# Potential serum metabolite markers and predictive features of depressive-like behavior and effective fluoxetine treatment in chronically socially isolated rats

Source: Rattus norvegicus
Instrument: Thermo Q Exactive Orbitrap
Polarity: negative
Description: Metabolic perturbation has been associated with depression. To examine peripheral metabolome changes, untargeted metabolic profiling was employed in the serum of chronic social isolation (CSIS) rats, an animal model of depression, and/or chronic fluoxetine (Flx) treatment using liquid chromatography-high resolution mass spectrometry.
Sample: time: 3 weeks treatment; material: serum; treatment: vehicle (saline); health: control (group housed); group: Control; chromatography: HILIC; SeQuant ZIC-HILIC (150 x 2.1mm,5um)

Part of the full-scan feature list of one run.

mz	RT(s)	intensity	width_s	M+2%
66.0097	733	8.5e4	56	-
95.0259	733	7.9e4	13	-
104.0432	733	7.7e4	10	-
96.0099	733	6.8e4	255	-
292.0652	733	5.8e4	13	-
111.0214	733	5.2e4	13	-
171.0784	733	4.5e4	13	-
201.0886	733	4.5e4	13	-
189.0057	733	4.3e4	13	-
320.0597	733	2.9e4	13	-
217.0832	733	2.8e4	36	-
191.0568	733	2.5e4	10	-
112.0167	733	1.8e4	16	-
99.9268	733	1.5e4	59	-
128.0729	733	1.5e4	16	-
85.0048	733	1.5e4	19	-
95.0147	733	1.0e4	23	-
189.0136	736	2.8e5	16	-
104.0311	736	7.0e4	13	-
176.0571	736	4.4e4	16	-
275.0863	736	4.2e4	20	-
250.0932	736	4.2e4	23	-
108.0137	736	1.3e4	39	-
216.0492	740	3.6e5	19	-
247.0935	740	1.9e5	13	-
200.0182	740	1.5e5	13	-
221.9997	740	1.1e5	20	-
88.0410	740	1.0e5	20	-
205.0285	740	5.6e4	13	-
176.0208	740	4.0e4	26	-
227.0104	740	3.4e4	13	-
115.0049	740	3.0e4	49	-
119.0182	740	2.7e4	13	-
136.0388	740	2.4e4	19	-
387.1143	743	1.4e5	13	-
89.0340	743	5.4e4	13	-
219.0989	743	5.1e4	13	-
89.0153	743	4.4e4	36	-
75.0089	746	4.3e5	16	-
112.9834	746	4.6e4	46	-
357.9741	746	1.2e4	13	-
238.9318	746	9.9e3	17	-
270.0652	746	9.8e3	16	-
118.0523	749	3.5e5	56	-
129.0570	749	2.9e5	98	-
162.0781	749	2.1e5	13	-
128.9608	749	1.3e5	73	-
73.9707	749	9.8e4	53	-
146.9842	749	4.0e4	20	-
375.1018	749	3.0e4	17	-
230.0647	749	2.9e4	13	-
203.0178	749	2.8e4	33	-
218.9637	749	2.7e4	103	-
292.9865	749	2.7e4	20	-
178.8812	749	2.5e4	53	-
307.0643	749	2.3e4	20	-
452.9223	749	2.3e4	17	-
360.9738	749	2.0e4	17	-
154.9484	749	1.9e4	73	-
159.8703	749	1.7e4	17	-
175.0061	749	1.3e4	17	-
148.9810	749	1.3e4	20	-
496.9486	749	1.2e4	13	-
139.0048	749	1.2e4	103	-
238.9497	749	1.2e4	17	-
197.9637	749	1.1e4	17	-
204.0486	749	1.1e4	17	-
194.1039	749	9.4e3	30	-
160.0229	749	9.2e3	20	-
326.9036	749	9.0e3	17	-
172.9864	749	8.0e3	20	-
101.0254	753	5.4e5	26	-
132.8690	753	3.0e5	17	-
201.0387	753	2.8e5	23	-
89.0221	753	2.6e5	46	-
269.0877	753	2.4e5	26	-
86.0001	753	2.3e5	50	-
134.8662	753	2.3e5	20	-
307.1145	753	1.8e5	30	-
227.1041	753	1.3e5	20	-
155.8752	753	1.1e5	23	-
129.9769	753	9.3e4	26	-
136.8643	753	9.0e4	23	-
308.0985	753	5.8e4	43	-
157.8730	753	4.8e4	23	-
247.0435	753	3.4e4	43	-
277.0538	753	3.3e4	20	-
251.0773	753	3.2e4	69	-
111.0101	753	2.0e4	133	-
217.0300	753	1.5e4	20	-
92.9286	753	1.5e4	20	-
138.8612	753	1.4e4	17	-
142.9829	753	1.3e4	20	-
295.0910	753	1.2e4	20	-
175.0256	753	1.2e4	20	-
240.9467	753	1.0e4	17	-
110.0009	753	1.0e4	123	-
124.0164	753	9.5e3	20	-
89.0027	756	7.2e4	59	-
858.4581	756	2.8e4	17	-
281.1075	756	1.9e4	13	-
342.9570	756	1.0e4	20	-
144.9605	756	9.7e3	17	-
169.0878	756	9.5e3	20	-
144.9442	756	8.9e3	20	-
185.0575	759	4.7e5	13	-
61.9882	759	2.9e5	20	-
225.0499	759	2.5e5	13	-
141.0681	759	9.1e4	17	-
72.9932	759	5.2e4	252	-
400.1116	759	4.3e4	17	-
378.0507	759	3.4e4	20	-
300.1927	759	3.3e4	27	-
159.0308	759	1.9e4	46	-
165.0317	759	1.2e4	69	-
127.0045	759	1.2e4	53	-
112.0417	759	1.2e4	235	-
208.0831	759	9.9e3	63	-
171.1035	759	9.8e3	26	-
75.0089	763	4.7e5	26	-
174.0965	763	1.5e5	10	-
310.0632	763	1.0e5	16	-
243.9679	763	6.8e4	23	-
286.1018	763	5.9e4	20	-
429.1243	763	3.2e4	13	-
187.0426	763	3.2e4	40	-
378.2412	763	2.9e4	79	-
140.0364	763	2.2e4	172	-
161.0229	763	1.8e4	50	-
333.0597	763	1.8e4	13	-
293.0989	763	1.4e4	33	-
89.0097	763	1.1e4	40	-
186.0463	763	1.1e4	50	-
457.2358	763	9.5e3	36	-
154.0633	763	9.2e3	67	-
168.9820	763	8.9e3	36	-
149.9955	766	4.9e5	261	-
175.0867	766	3.2e5	13	-
132.0808	766	2.8e5	13	-
133.0154	766	2.6e5	13	-
126.9372	766	2.6e5	20	-
157.0627	766	2.4e5	13	-
147.0310	766	2.0e5	13	-
237.0842	766	2.0e5	13	-
149.0465	766	1.8e5	20	-
210.0655	766	1.5e5	13	-
220.0942	766	1.5e5	13	-
175.0732	766	1.1e5	16	-
114.0573	766	9.5e4	13	-
439.1532	766	8.8e4	13	-
264.1199	766	7.6e4	13	-
232.0472	766	6.7e4	13	-
221.0126	766	6.6e4	53	-
320.0184	766	4.2e4	13	-
171.9479	766	4.0e4	73	-
144.0313	766	3.9e4	23	-
90.0195	766	3.7e4	119	-
361.0222	766	3.3e4	13	-
148.9921	766	2.6e4	33	-
354.1515	766	1.9e4	13	-
166.0154	766	1.6e4	83	-
178.0446	766	1.2e4	70	-
324.0934	766	9.6e3	73	-
103.0411	769	5.1e5	121	-
286.0600	769	2.1e5	30	7
259.0658	769	6.5e4	16	-
89.0341	769	3.5e4	26	-
113.0005	769	3.2e4	275	-
171.0422	769	3.0e4	10	-
152.0032	769	2.9e4	16	-
507.1405	769	2.4e4	13	-
89.0422	769	1.6e4	50	-
180.8795	769	1.1e4	63	-
564.3307	769	1.1e4	116	-
173.9633	769	1.0e4	53	-
101.0254	773	4.6e5	70	-
246.1096	773	1.0e5	13	-
140.9872	773	4.8e4	218	-
529.7544	773	3.2e4	27	-
160.0625	773	2.2e4	17	-
267.0721	773	1.6e4	120	-
119.0264	773	1.1e4	265	-
269.0877	776	2.1e5	93	-
97.0127	776	7.2e4	13	-
832.8753	776	6.4e4	17	-
632.2042	776	2.7e4	20	-
263.0382	776	2.3e4	37	-
233.0281	776	2.2e4	10	-
238.9320	776	8.4e3	50	-
802.5607	776	8.0e3	87	-
268.0859	779	2.1e5	13	-
155.0473	779	1.9e4	156	-
118.0173	779	1.4e4	89	-
293.0489	779	1.2e4	103	-
269.0256	779	1.0e4	57	-
123.0100	779	9.9e3	93	-
595.2792	779	8.8e3	40	-
75.0089	783	4.2e5	17	-
303.1307	783	3.7e5	13	-
401.2151	783	3.5e5	13	-
126.9371	783	3.1e5	23	-
214.0491	783	2.8e5	13	-
296.0861	783	2.5e5	13	-
549.1666	783	8.1e4	13	-
364.0735	783	6.6e4	13	-
129.0206	783	4.6e4	33	-
178.0728	783	3.5e4	20	-
432.0612	783	2.2e4	13	-
530.2560	783	1.7e4	30	-
94.0054	783	1.5e4	66	-
118.0061	783	9.7e3	57	-
153.0316	783	9.5e3	93	-
233.0780	786	3.1e5	13	-
266.0879	786	3.1e4	30	-
132.8690	789	4.1e5	40	-
75.0090	789	3.7e5	27	-
112.9831	789	2.3e4	50	-
384.9353	789	1.8e4	33	-
387.1143	789	1.5e4	23	-
197.0228	789	1.1e4	47	-
306.9190	789	1.0e4	57	-
333.0592	793	3.1e5	13	-
89.0222	793	2.4e5	47	-
71.0139	793	1.2e5	20	-
73.9707	793	8.6e4	23	-
129.9769	793	7.8e4	176	-
131.0474	793	7.6e4	17	-
89.0030	793	6.3e4	33	-
293.0811	793	6.2e4	10	-
236.0778	793	3.0e4	17	-
401.0466	793	2.8e4	13	-
309.1303	793	1.8e4	17	-
148.9810	793	1.7e4	47	-
203.0180	793	1.7e4	37	-
265.1040	793	1.4e4	13	-
452.9225	793	1.3e4	23	-
126.9063	793	1.2e4	47	-
83.0144	793	9.5e3	20	-
108.0468	793	8.5e3	37	-
132.8692	796	3.4e5	27	-
89.0341	796	4.2e4	33	-
645.8032	796	3.4e4	17	-
292.9865	796	2.8e4	44	-
217.0301	796	1.9e4	50	-
312.1299	796	1.8e4	30	-
360.9740	796	1.7e4	50	-
69.0094	796	1.4e4	97	-
428.9612	796	1.3e4	27	-
232.9250	796	8.8e3	43	-
89.0155	799	5.4e4	34	-
172.9586	799	4.9e4	106	-
220.0079	799	4.2e4	77	-
262.9894	799	4.2e4	54	-
250.0181	799	4.1e4	83	-
202.0840	799	4.0e4	13	-
336.1411	799	3.7e4	23	-
280.0284	799	2.9e4	80	-
205.0834	799	2.5e4	10	-
117.9300	799	1.7e4	119	-
127.0049	799	1.2e4	40	-
208.9351	799	9.3e3	34	-
124.0163	799	8.8e3	40	-
275.0319	803	2.3e5	13	-
86.0002	803	2.0e5	106	-
124.0086	803	7.0e4	13	-
215.0334	803	5.5e4	64	-
246.1095	803	5.0e4	10	-
343.0191	803	4.8e4	13	-
314.0186	803	4.5e4	20	-
259.0128	803	2.3e4	13	-
648.1996	803	2.2e4	20	-
211.9140	803	1.7e4	50	-
258.0748	803	1.5e4	17	-
308.9962	803	9.5e3	103	-
132.0678	803	9.2e3	33	-
139.0160	803	8.9e3	83	-
157.0376	803	8.3e3	57	-
696.3271	806	2.2e5	17	-
239.0345	806	7.8e4	14	-
260.0885	806	4.5e4	14	-
241.1308	806	3.1e4	14	-
286.1770	806	2.8e4	20	-
147.0422	806	2.6e4	10	-
300.1197	806	1.8e4	17	-
340.9598	806	9.1e3	34	-
342.9570	806	8.3e3	60	-
126.9371	809	3.1e5	20	-
89.0280	809	2.2e5	34	-
666.3211	809	8.7e4	14	-
591.2690	809	3.0e4	20	-
187.0088	809	1.7e4	73	-
337.0128	809	1.1e4	57	-
77.0147	809	1.1e4	77	-
64.4776	809	9.5e3	17	-
333.0591	813	2.8e5	13	-
89.0473	813	7.9e4	27	-
188.9870	813	5.4e4	17	-
401.0464	813	2.2e4	13	-
146.0259	813	8.5e3	149	-
164.8919	813	8.4e3	60	-
641.7933	816	6.6e4	13	-
307.1144	816	3.9e4	13	-
121.9453	816	1.3e4	60	-
234.0234	816	8.1e3	24	-
129.0570	819	2.8e5	37	-
786.3526	819	4.1e4	10	-
724.8378	819	3.3e4	13	-
652.7845	819	2.1e4	17	-
540.3301	819	1.9e4	179	-
213.9112	819	1.1e4	57	-
78.9191	819	9.9e3	57	-
217.0833	819	9.2e3	44	-
125.0368	819	9.2e3	46	-
89.0023	823	7.2e4	23	-
258.0386	823	6.1e4	10	-
119.9482	823	3.2e4	60	-
110.9866	823	1.8e4	44	-
171.0074	823	1.3e4	33	-
160.0229	823	8.8e3	143	-
61.9882	826	4.5e5	70	-
136.8643	826	2.5e5	109	-
352.8535	826	2.5e5	27	-
146.9671	826	2.3e5	60	-
362.8752	826	1.3e5	13	-
192.9295	826	1.2e5	23	-
187.9426	826	9.3e4	13	-
162.8402	826	6.8e4	13	-
233.9309	826	6.8e4	23	-
146.9245	826	5.9e4	23	-
194.9248	826	5.5e4	27	-
160.8430	826	5.3e4	17	-
161.0578	826	4.5e4	13	-
232.9321	826	4.3e4	17	-
98.9078	826	3.9e4	13	-
242.0521	826	3.8e4	90	-
299.9190	826	3.6e4	30	-
138.8613	826	3.2e4	110	-
186.9347	826	3.2e4	27	-
230.9971	826	3.0e4	13	-
229.9374	826	2.8e4	20	-
90.9340	826	2.6e4	23	-
128.8794	826	2.4e4	20	-
148.9198	826	2.3e4	56	-
112.9838	826	2.2e4	13	-
123.9476	826	1.9e4	165	-
164.8370	826	1.9e4	13	-
129.9609	826	1.5e4	30	-
180.0788	826	1.4e4	13	-
187.8619	826	1.4e4	20	-
100.9061	826	1.3e4	30	-
182.8973	826	8.9e3	156	-
155.8753	830	1.5e5	20	-
273.1204	830	9.1e4	13	-
240.9111	830	1.2e4	103	-
121.0420	830	1.1e4	116	-
394.8903	830	9.6e3	57	-
333.0592	833	1.4e5	13	-
89.0147	833	4.1e4	17	-
180.9244	833	1.2e4	46	-
240.9468	833	9.4e3	53	-
135.0312	836	4.5e5	50	-
157.8731	836	1.0e5	69	-
89.0475	836	7.2e4	70	-
356.0987	836	5.6e4	10	-
145.0518	836	4.3e4	112	-
138.0320	836	3.8e4	133	-
129.0206	836	3.5e4	40	-
402.0254	836	2.0e4	13	-
78.9585	836	1.9e4	17	-
238.9499	836	1.8e4	53	-
294.0690	836	1.7e4	13	-
186.9236	836	1.5e4	23	-
188.9214	836	1.3e4	37	-
182.9219	836	9.8e3	63	-
201.0387	840	4.1e5	23	-
101.0254	840	3.1e5	30	-
157.0128	840	3.1e5	176	-
370.0882	840	1.7e5	17	-
559.2035	840	9.3e4	13	-
346.1273	840	7.9e4	13	-
292.0722	840	5.8e4	13	-
438.0754	840	3.5e4	23	-
627.1910	840	3.5e4	13	-
247.0436	840	3.2e4	23	-
319.0910	840	3.1e4	20	-
159.8704	840	3.0e4	40	-
163.9092	840	2.8e4	33	-
448.0309	840	2.4e4	13	-
168.0439	840	2.3e4	17	-
75.5268	840	1.7e4	13	-
152.9969	840	1.6e4	13	-
695.1793	840	1.6e4	13	-
414.1145	840	1.6e4	17	-
506.0628	840	1.5e4	17	-
204.0485	840	1.5e4	30	-
77.0157	840	1.4e4	53	-
482.1018	840	1.3e4	17	-
165.9069	840	1.2e4	33	-
199.0231	840	1.1e4	76	-
180.8795	840	1.0e4	76	-
